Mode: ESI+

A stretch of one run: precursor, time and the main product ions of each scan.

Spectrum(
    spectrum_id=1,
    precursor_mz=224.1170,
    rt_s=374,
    mz_values=np.array([57.9398,65.0372,96.9398,97.9500,97.9709,98.9612,108.9274,126.0046,127.0039,140.0254,141.9339,179.0916,191.0104,207.1021]),
    intensity_values=np.array([0.330,0.345,0.476,0.283,0.278,0.398,0.257,0.722,1.000,0.382,0.241,0.267,0.272,0.220])
)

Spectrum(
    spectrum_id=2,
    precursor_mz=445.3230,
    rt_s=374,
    mz_values=np.array([84.0848,91.0578,93.0745,95.0894,105.0739,119.0898,131.0901,133.1068,143.0900,145.1063,157.1060,171.1212,185.1388,195.1241]),
    intensity_values=np.array([0.740,0.759,0.639,0.630,1.000,0.687,0.581,0.465,0.648,0.951,0.685,0.555,0.473,0.494])
)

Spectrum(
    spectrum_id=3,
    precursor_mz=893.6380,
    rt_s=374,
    mz_values=np.array([84.0855,95.0900,109.1054,123.1236,211.2144,371.1675,372.1679,523.4840,524.4866]),
    intensity_values=np.array([0.039,0.111,0.056,0.046,0.089,0.219,0.063,1.000,0.293])
)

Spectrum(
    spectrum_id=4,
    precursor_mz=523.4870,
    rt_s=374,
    mz_values=np.array([70.0688,84.0485,95.0887,97.0810,102.0596,109.1000,113.0034,115.0921,134.1065,164.1565,192.1473,242.1582,263.9738,268.1413]),
    intensity_values=np.array([0.074,0.336,0.308,0.055,0.332,0.135,0.058,1.000,0.112,0.053,0.062,0.153,0.051,0.054])
)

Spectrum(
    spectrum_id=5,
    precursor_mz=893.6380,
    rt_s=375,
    mz_values=np.array([84.0862,95.0890,109.1062,123.1186,154.1320,211.2142,239.2480,291.2022,371.1696,523.4836,524.4886,525.4904]),
    intensity_values=np.array([0.039,0.048,0.047,0.044,0.030,0.038,0.048,0.035,0.185,1.000,0.304,0.042])
)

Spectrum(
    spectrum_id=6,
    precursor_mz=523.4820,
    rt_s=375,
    mz_values=np.array([70.0695,81.0735,84.0424,84.0502,85.1067,95.0889,102.0561,115.0889,152.0592,170.1085,178.1297,202.0961,208.1043,233.1758]),
    intensity_values=np.array([0.098,0.057,0.253,0.067,0.119,0.180,0.082,1.000,0.100,0.151,0.061,0.075,0.093,0.070])
)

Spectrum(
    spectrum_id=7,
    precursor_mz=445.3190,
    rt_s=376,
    mz_values=np.array([91.0581,93.0743,95.0890,105.0734,119.0888,131.0894,133.1055,143.0901,145.1068,157.1064,159.1213,169.1059,183.1224,185.1371]),
    intensity_values=np.array([0.677,0.755,0.597,1.000,0.653,0.850,0.491,0.623,0.949,0.468,0.494,0.475,0.560,0.482])
)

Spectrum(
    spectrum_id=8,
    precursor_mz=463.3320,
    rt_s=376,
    mz_values=np.array([91.0580,93.0730,105.0745,119.0914,131.0888,133.1051,143.0918,145.1070,155.0899,157.1084,159.1226,185.1395,195.1224,197.1380]),
    intensity_values=np.array([0.658,0.557,0.813,0.477,0.451,0.438,0.471,1.000,0.539,0.492,0.558,0.452,0.684,0.507])
)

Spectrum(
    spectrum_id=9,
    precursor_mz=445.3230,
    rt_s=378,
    mz_values=np.array([91.0578,93.0739,95.0897,105.0735,107.0901,119.0894,129.0740,131.0901,143.0896,145.1056,147.1209,157.1067,159.1212,171.1228]),
    intensity_values=np.array([0.723,0.677,0.698,0.947,0.541,0.457,0.448,0.579,0.473,1.000,0.459,0.508,0.471,0.463])
)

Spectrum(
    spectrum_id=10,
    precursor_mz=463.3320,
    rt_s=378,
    mz_values=np.array([81.0725,91.0574,93.0746,95.0884,105.0730,119.0898,133.1063,145.1059,147.1240,155.0910,171.1223,183.1226,185.1403,197.1390]),
    intensity_values=np.array([0.450,0.773,0.457,0.628,1.000,0.531,0.497,0.768,0.571,0.623,0.480,0.626,0.487,0.605])
)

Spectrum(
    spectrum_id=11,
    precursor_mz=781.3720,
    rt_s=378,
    mz_values=np.array([277.1595,469.0957,560.1469,636.2769,650.3242,707.3246,781.3708]),
    intensity_values=np.array([0.006,0.006,0.005,0.013,0.008,0.005,1.000])
)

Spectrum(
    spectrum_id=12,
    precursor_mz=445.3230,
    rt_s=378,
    mz_values=np.array([91.0586,93.0739,95.0891,105.0740,107.0899,117.0720,119.0894,131.0913,133.1079,143.0900,145.1067,157.1067,159.1228,183.1224]),
    intensity_values=np.array([0.509,0.786,0.648,1.000,0.405,0.400,0.707,0.523,0.433,0.480,0.740,0.441,0.408,0.442])
)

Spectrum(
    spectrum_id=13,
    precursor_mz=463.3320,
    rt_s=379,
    mz_values=np.array([91.0578,93.0738,95.0890,105.0747,107.0872,119.0895,131.0906,133.1048,143.0899,145.1055,157.1037,171.1212,185.1359,197.1425]),
    intensity_values=np.array([0.683,0.503,0.821,1.000,0.456,0.562,0.474,0.508,0.601,0.851,0.525,0.578,0.484,0.551])
)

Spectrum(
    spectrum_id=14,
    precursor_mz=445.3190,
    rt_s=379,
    mz_values=np.array([91.0583,93.0737,95.0907,105.0735,107.0902,119.0903,131.0887,143.0914,145.1068,157.1066,159.1219,169.1041,183.1211,185.1367]),
    intensity_values=np.array([0.602,0.585,0.324,1.000,0.304,0.326,0.557,0.394,0.821,0.276,0.287,0.410,0.456,0.385])
)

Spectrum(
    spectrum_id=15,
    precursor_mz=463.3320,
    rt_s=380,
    mz_values=np.array([91.0577,93.0742,95.0894,105.0731,107.0900,119.0898,121.1047,133.1045,145.1055,159.1187,183.1212,185.1394,195.1236,197.1372]),
    intensity_values=np.array([0.871,0.926,0.629,1.000,0.681,0.771,0.688,0.622,0.962,0.535,0.899,0.562,0.554,0.567])
)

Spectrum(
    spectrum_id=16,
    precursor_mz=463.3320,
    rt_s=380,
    mz_values=np.array([91.0582,93.0733,95.0901,105.0736,107.0904,121.1049,131.0904,133.1062,143.0895,145.1055,157.1042,159.1230,169.1046,185.1388]),
    intensity_values=np.array([0.678,0.684,0.707,1.000,0.550,0.570,0.575,0.517,0.945,0.956,0.604,0.578,0.638,0.548])
)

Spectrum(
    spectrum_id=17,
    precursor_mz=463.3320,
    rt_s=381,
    mz_values=np.array([91.0593,93.0738,95.0893,105.0738,119.0884,133.1058,143.0909,145.1053,169.1107,171.1202,183.1230,185.1380,195.1222,199.1550]),
    intensity_values=np.array([0.915,0.849,0.608,0.836,0.721,0.635,0.637,1.000,0.635,0.668,0.912,0.621,0.688,0.506])
)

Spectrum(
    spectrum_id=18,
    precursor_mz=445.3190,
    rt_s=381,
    mz_values=np.array([119.0907,131.0902,133.1076,143.0907,145.1065,147.1207,155.0893,159.1229,169.1072,171.1209,181.1071,183.1206,197.1362,209.1379]),
    intensity_values=np.array([0.383,0.553,0.395,0.607,1.000,0.382,0.383,0.420,0.448,0.512,0.381,0.506,0.540,0.369])
)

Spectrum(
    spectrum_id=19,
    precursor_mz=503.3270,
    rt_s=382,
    mz_values=np.array([95.0890,103.0538,154.1319,229.1301,250.1984,311.1953,312.8136,379.2368,407.7990,425.8095,459.3362,460.3398,486.2495,503.3259]),
    intensity_values=np.array([0.027,0.029,0.017,0.018,0.023,0.024,0.029,0.064,0.063,0.046,0.032,0.020,0.035,1.000])
)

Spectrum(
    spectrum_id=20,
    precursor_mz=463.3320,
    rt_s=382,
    mz_values=np.array([91.0587,93.0745,95.0908,105.0738,119.0889,133.1060,143.0917,145.1083,157.1055,159.1229,169.1034,171.1175,183.1195,211.1541]),
    intensity_values=np.array([0.722,0.767,0.702,0.786,0.618,0.667,0.650,1.000,0.778,0.746,0.574,0.615,0.887,0.594])
)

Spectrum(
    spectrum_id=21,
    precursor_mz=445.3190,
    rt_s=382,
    mz_values=np.array([91.0584,93.0735,95.0907,105.0740,119.0893,131.0892,133.1054,143.0901,145.1065,155.0903,157.1055,159.1219,169.1071,183.1219]),
    intensity_values=np.array([0.761,0.771,0.588,1.000,0.763,0.683,0.530,0.754,0.954,0.475,0.589,0.442,0.515,0.463])
)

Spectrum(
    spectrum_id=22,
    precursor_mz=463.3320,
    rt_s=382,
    mz_values=np.array([79.0595,91.0575,93.0750,95.0892,105.0745,107.0876,131.0887,133.1041,145.1058,157.1056,159.1199,171.1215,183.1242,185.1365]),
    intensity_values=np.array([0.295,0.442,0.586,0.473,0.763,0.453,0.676,0.381,1.000,0.348,0.480,0.517,0.292,0.618])
)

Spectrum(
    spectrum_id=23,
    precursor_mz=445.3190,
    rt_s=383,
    mz_values=np.array([129.0744,131.0902,133.1058,143.0901,145.1051,155.0891,157.1063,171.1208,181.1056,183.1228,185.1362,195.1221,197.1372,199.1537]),
    intensity_values=np.array([0.458,0.706,0.533,0.497,1.000,0.479,0.456,0.392,0.444,0.566,0.484,0.424,0.386,0.427])
)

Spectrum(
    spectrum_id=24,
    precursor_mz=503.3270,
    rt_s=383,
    mz_values=np.array([119.0884,121.1027,125.9859,136.0625,147.0871,256.9979,282.8035,366.2294,381.4665,410.2757,410.7945,425.7875,485.3379,503.3312]),
    intensity_values=np.array([0.076,0.154,0.063,0.066,0.059,0.150,0.092,0.082,0.069,0.069,0.081,0.066,0.091,1.000])
)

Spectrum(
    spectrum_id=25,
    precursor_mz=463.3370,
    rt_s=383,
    mz_values=np.array([91.0575,93.0735,95.0897,105.0742,131.0898,133.1040,143.0899,145.1069,157.1068,169.1064,171.1235,183.1239,185.1361,197.1375]),
    intensity_values=np.array([0.395,0.462,0.482,0.621,0.492,0.421,0.663,1.000,0.507,0.346,0.442,0.359,0.368,0.528])
)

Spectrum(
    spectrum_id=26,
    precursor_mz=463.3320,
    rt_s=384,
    mz_values=np.array([91.0581,93.0740,105.0738,119.0888,129.0739,131.0889,133.1034,143.0909,145.1078,157.1072,159.1246,171.1229,183.1215,195.1235]),
    intensity_values=np.array([0.805,0.444,0.977,0.702,0.345,0.823,0.625,0.492,0.591,0.601,0.436,1.000,0.628,0.600])
)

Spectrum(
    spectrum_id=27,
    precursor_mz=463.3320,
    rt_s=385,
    mz_values=np.array([91.0578,93.0720,95.0894,105.0739,107.0882,119.0881,131.0915,133.1052,143.0885,145.1070,157.1072,171.1212,183.1233,185.1388]),
    intensity_values=np.array([0.898,0.545,0.393,1.000,0.433,0.731,0.526,0.420,0.413,0.713,0.541,0.682,0.473,0.551])
)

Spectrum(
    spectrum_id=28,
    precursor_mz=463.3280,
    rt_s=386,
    mz_values=np.array([91.0572,93.0740,95.0910,105.0734,119.0894,133.1057,143.0902,145.1072,157.1070,169.1071,171.1263,183.1223,185.1398,197.1396]),
    intensity_values=np.array([0.586,0.595,0.430,0.658,1.000,0.400,0.875,0.632,0.698,0.376,0.471,0.944,0.398,0.395])
)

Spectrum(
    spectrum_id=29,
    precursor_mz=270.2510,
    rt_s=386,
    mz_values=np.array([70.0694,79.0554,85.1021,88.0805,91.0535,93.0749,95.0926,97.0871,105.0729,123.1176,136.0630,157.1114,194.9447,230.2566]),
    intensity_values=np.array([0.054,0.190,0.076,1.000,0.056,0.068,0.094,0.060,0.052,0.052,0.140,0.054,0.054,0.056])
)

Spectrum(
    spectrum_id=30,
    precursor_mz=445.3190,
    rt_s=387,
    mz_values=np.array([91.0571,93.0742,105.0736,119.0908,131.0900,133.1056,143.0899,145.1057,157.1074,169.1059,171.1226,183.1239,185.1375,209.1398]),
    intensity_values=np.array([0.833,0.592,0.889,0.536,0.664,0.430,0.471,1.000,0.451,0.495,0.532,0.401,0.458,0.391])
)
